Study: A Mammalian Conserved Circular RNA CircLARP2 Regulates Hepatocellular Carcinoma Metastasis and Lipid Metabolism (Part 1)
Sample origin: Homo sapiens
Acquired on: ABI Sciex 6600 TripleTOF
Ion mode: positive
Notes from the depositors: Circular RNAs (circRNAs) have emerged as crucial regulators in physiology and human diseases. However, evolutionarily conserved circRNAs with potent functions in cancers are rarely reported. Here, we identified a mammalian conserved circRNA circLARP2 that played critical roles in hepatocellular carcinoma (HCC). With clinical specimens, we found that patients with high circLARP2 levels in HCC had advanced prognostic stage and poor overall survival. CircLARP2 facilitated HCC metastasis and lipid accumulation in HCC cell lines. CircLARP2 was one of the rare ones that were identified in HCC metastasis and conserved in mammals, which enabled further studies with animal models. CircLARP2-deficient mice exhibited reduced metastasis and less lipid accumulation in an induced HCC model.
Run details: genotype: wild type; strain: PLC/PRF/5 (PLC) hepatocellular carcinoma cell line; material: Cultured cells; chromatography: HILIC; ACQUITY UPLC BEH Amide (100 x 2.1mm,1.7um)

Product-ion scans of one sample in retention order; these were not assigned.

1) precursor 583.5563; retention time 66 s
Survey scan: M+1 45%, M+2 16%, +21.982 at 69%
121.1016 15
274.2671 15
279.2605 15
282.2413 15
297.1188 15
309.2865 15
310.2931 30
341.2190 15
583.5477 100

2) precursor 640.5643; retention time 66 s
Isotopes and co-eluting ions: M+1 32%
310.2783 8
583.5104 8
640.5712 100

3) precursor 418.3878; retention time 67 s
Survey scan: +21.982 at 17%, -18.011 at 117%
57.0654 15
89.0640 15
102.0825 15
109.1036 15
119.0705 15
133.0842 15
256.2601 15
284.2918 31
302.3053 31
312.3212 31
328.3153 15
330.3324 15
344.3149 15
346.3125 31
346.3282 46
346.3492 15
356.3555 100
400.3519 15
400.3913 15

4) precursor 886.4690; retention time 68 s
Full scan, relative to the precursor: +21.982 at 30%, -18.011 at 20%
285.3024 10
303.3082 40
303.3180 30
723.4828 10
723.5130 10
768.5098 10
782.5703 100
784.5410 30
784.5724 40

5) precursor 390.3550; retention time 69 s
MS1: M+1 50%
45.0323 9
70.0599 6
84.0779 3
88.0156 3
88.0709 3
89.0562 15
90.0628 6
102.0869 3
132.1006 3
133.0892 6
177.1215 3
256.2491 6
256.2671 9
274.2790 6
284.2921 39
292.3041 9
316.2777 12
316.2902 6
328.3106 59
346.3234 12
346.3443 3
372.3359 6
390.3526 100

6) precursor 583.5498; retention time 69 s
246.2420 12
256.2559 12
274.2767 23
279.2585 12
282.2534 12
284.2803 12
310.2885 35
310.3009 12
328.3080 12
390.3498 12
583.5518 100

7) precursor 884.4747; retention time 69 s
780.5197 34
780.5472 34
780.5904 8
782.4800 17
782.5861 85
783.5810 8
790.4877 8
881.7188 8
881.8607 8
884.4708 100

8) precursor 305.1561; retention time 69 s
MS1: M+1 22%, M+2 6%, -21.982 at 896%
69.0626 1
70.0646 1
71.0870 1
87.0991 1
91.0484 2
92.0595 1
106.0851 1
213.2409 3
242.2407 2
244.0858 1
257.2669 1
261.1469 1
287.1187 1
287.2949 2
305.1539 100

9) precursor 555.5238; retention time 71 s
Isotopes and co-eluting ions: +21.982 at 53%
85.1041 2
89.0548 2
89.0681 2
103.0376 2
133.0812 3
133.0974 2
155.0910 2
177.1159 2
184.0763 2
223.0700 2
246.2575 2
254.2242 2
256.2627 12
274.2698 3
281.2628 3
282.2606 72
298.1811 2
413.2564 2
414.2568 13
414.2997 2
537.3538 3
553.5527 2
553.7974 2
555.5250 100

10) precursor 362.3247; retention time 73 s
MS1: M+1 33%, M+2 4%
57.0686 2
70.0658 7
88.0789 9
102.0883 8
132.1038 8
146.1176 14
212.2346 3
238.2505 3
256.2581 100
270.2746 2
300.2861 100
318.2852 2
344.3153 9

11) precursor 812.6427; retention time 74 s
86.0974 3
184.0724 100
185.0747 5
753.4153 3
753.4924 8
769.4684 4
810.0734 4
810.1254 3

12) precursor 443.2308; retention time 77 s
67.0525 14
256.2650 14
415.1898 14
443.2243 100

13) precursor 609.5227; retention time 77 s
69.0357 33
133.0812 33
177.1122 100
184.0688 33
355.0442 33
355.0786 33

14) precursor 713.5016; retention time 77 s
654.4424 100
654.4640 50
654.4999 100

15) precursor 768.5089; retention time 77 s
184.0745 100
185.0787 4
341.3052 4
585.4988 4
627.5263 27
627.5897 9
709.4310 7
709.4498 7
709.4685 7
709.4947 12
709.5471 7
766.1825 4

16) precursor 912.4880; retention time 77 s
627.5087 12
768.5609 12
768.5959 25
768.6271 12
782.5472 25
808.5309 25
808.5668 61
808.5948 61
809.5581 12
810.5460 12
810.5900 25
909.7619 12
912.4893 100

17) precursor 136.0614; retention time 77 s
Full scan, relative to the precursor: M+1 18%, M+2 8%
67.0305 33
91.0576 67
92.0243 67
94.0425 33
94.0643 33
107.0700 33
109.0053 33
109.0156 33
119.0352 67
119.0506 33
136.0608 100

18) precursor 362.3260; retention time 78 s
70.0610 3
132.1020 6
132.1133 3
146.1106 4
146.1225 3
212.2507 3
238.2567 3
256.2600 18
270.2904 4
299.3611 3
300.2857 88
344.3175 3
362.3303 100

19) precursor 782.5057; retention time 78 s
146.9901 5
184.0760 96
577.5074 10
599.4872 20
599.5286 15
641.5139 5
723.4894 100
723.5537 10
780.0869 5
780.1144 5
780.1772 5

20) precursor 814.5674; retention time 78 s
184.0722 100
185.0802 8
754.5025 3
754.5411 5
755.4407 3
755.5026 5
782.5143 3
782.5536 14
812.0775 3

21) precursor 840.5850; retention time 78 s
184.0722 29
184.0818 29
755.5450 29
781.4965 15
781.5280 15
782.5497 15
782.5772 15
814.5661 15
814.6503 44
838.0506 15
840.5909 100

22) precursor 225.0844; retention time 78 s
45.0332 26
57.0686 26
67.0512 26
69.0695 26
71.0442 26
72.0450 26
77.0392 26
79.0528 26
81.0670 50
84.0804 26
89.0534 26
91.0576 26
95.0495 26
95.0810 50
95.0865 26
101.9505 50
105.0340 100
105.0412 26
109.0611 26
109.0978 50
127.0571 26
149.0708 26
165.0672 26
166.0816 26
167.0864 50
169.0721 26
183.1240 26
209.0263 26

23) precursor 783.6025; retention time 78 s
86.0882 4
136.0542 4
146.9765 7
184.0722 100
185.0764 22
577.5345 4
578.4838 4
578.5109 4
578.5311 7
599.4907 7
599.5286 4
600.4992 14
600.5543 7
642.4966 4
723.4667 4
723.5083 10
724.5065 65
725.5508 4
765.5977 4
781.0723 7
781.1312 10
781.1469 14

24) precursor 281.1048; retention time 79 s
59.9883 9
67.0525 9
72.0404 9
81.0418 18
81.0684 9
85.0277 9
88.0117 9
88.0209 37
101.0630 9
109.0980 18
114.0869 9
116.0479 18
116.0585 9
122.0703 28
123.0784 100
148.0366 9
151.0265 18
161.1284 9
164.0994 9
174.1012 9
238.0663 18
265.0172 9

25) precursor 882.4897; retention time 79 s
184.0688 13
305.9770 27
778.4840 13
780.5320 53
780.5555 100
780.6105 27
797.5563 13

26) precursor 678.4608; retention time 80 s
125.0003 4
184.0764 100
185.0768 4

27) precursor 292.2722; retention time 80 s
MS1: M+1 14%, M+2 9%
56.0467 26
57.0686 26
70.0658 26
71.0645 26
74.0592 26
75.0639 26
80.9988 26
88.0710 26
89.0721 26
90.0815 50
102.0912 26
106.0663 50
107.0774 26
123.0035 26
123.0269 26
123.0799 26
125.0222 76
144.0746 26
156.0707 26
160.0705 50
160.1132 50
228.2353 50
229.2299 50
230.2373 100
230.2522 26
242.2407 26
243.2522 26
244.2505 76
244.2592 50
292.2681 76

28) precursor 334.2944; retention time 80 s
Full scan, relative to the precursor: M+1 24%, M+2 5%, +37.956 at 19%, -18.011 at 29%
41.0390 4
70.0611 9
72.0833 2
81.0671 2
84.0586 2
84.0779 4
85.1002 4
86.0909 2
88.0723 11
102.0869 4
102.0954 7
104.0657 2
120.0741 2
131.0851 2
132.1071 9
144.0594 2
146.1210 12
157.0712 4
184.0858 2
184.2079 9
194.1316 4
200.2009 2
202.0862 7
202.1082 11
210.2249 7
219.1771 4
228.2310 42
242.2320 2
242.2582 4
256.2716 2
260.1056 4
261.1060 2
272.2534 100
316.2902 7
317.2256 4
334.2906 77

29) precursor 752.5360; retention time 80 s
86.0961 5
133.0828 5
184.0591 5
184.0725 16
184.0839 21
203.1804 5
203.1924 5
361.2670 21
363.2702 5
363.2890 5
363.3077 5
364.2699 10
365.2629 16
365.2791 5
366.2762 10
387.2714 5
388.2787 10
388.3008 5
389.2928 16
389.3149 10
390.2554 5
390.2888 10
392.2734 16
392.2957 10
392.3180 5
399.0264 5
569.4321 10
569.4488 5
610.5347 5
611.5178 16
611.5421 16
693.4279 21
693.4612 16
752.5248 100

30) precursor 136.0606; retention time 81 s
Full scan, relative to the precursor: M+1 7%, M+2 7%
56.0478 25
91.0511 25
92.0258 25
94.0426 25
109.0143 75
119.0293 25
119.0385 100

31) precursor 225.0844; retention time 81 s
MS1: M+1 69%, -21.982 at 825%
70.0658 50
101.9478 100
105.0312 50
145.0731 100
151.0592 50
218.2087 100
218.2253 50

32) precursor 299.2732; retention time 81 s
59.9915 5
61.0135 15
83.0874 5
88.0169 5
96.0854 5
97.0312 5
111.0454 5
116.0494 10
120.0371 5
131.0802 5
136.0626 100
137.0660 37
146.0259 5
148.0228 5
212.2489 5
265.0331 5
283.0544 5

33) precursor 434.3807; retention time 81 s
45.0295 27
86.0909 14
89.0588 41
90.0629 14
124.9986 14
125.0049 14
132.0957 14
133.0828 27
134.0832 14
175.0889 14
184.0668 14
184.0801 14
190.1503 14
328.2953 14
328.3285 27
372.3387 41
372.3604 41
392.9974 14
417.2538 14
434.3758 100

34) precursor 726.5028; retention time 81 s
86.0935 11
146.9750 11
337.2776 34
361.2643 11
361.2883 11
362.2639 11
362.2933 11
363.2756 23
363.2970 23
364.2512 11
388.2593 11
434.3963 11
543.4263 23
543.4755 34
543.4918 23
585.5496 11
666.4568 23
666.4786 34
667.4440 57
667.4875 100
667.5383 11
667.5638 11

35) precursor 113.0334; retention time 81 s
42.0343 100
43.0314 50

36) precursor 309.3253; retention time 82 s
88.0722 100
148.1083 50
246.2353 75

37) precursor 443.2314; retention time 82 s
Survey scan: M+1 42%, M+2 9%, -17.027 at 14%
334.2930 100
415.2096 100

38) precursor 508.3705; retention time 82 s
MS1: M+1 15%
367.2987 100

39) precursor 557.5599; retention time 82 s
177.1046 33
284.2968 33
328.3181 33
557.5535 100

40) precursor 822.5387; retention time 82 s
184.0648 100
681.5673 50
682.5728 50
763.4227 50
763.4655 100
763.4849 50
819.9300 50
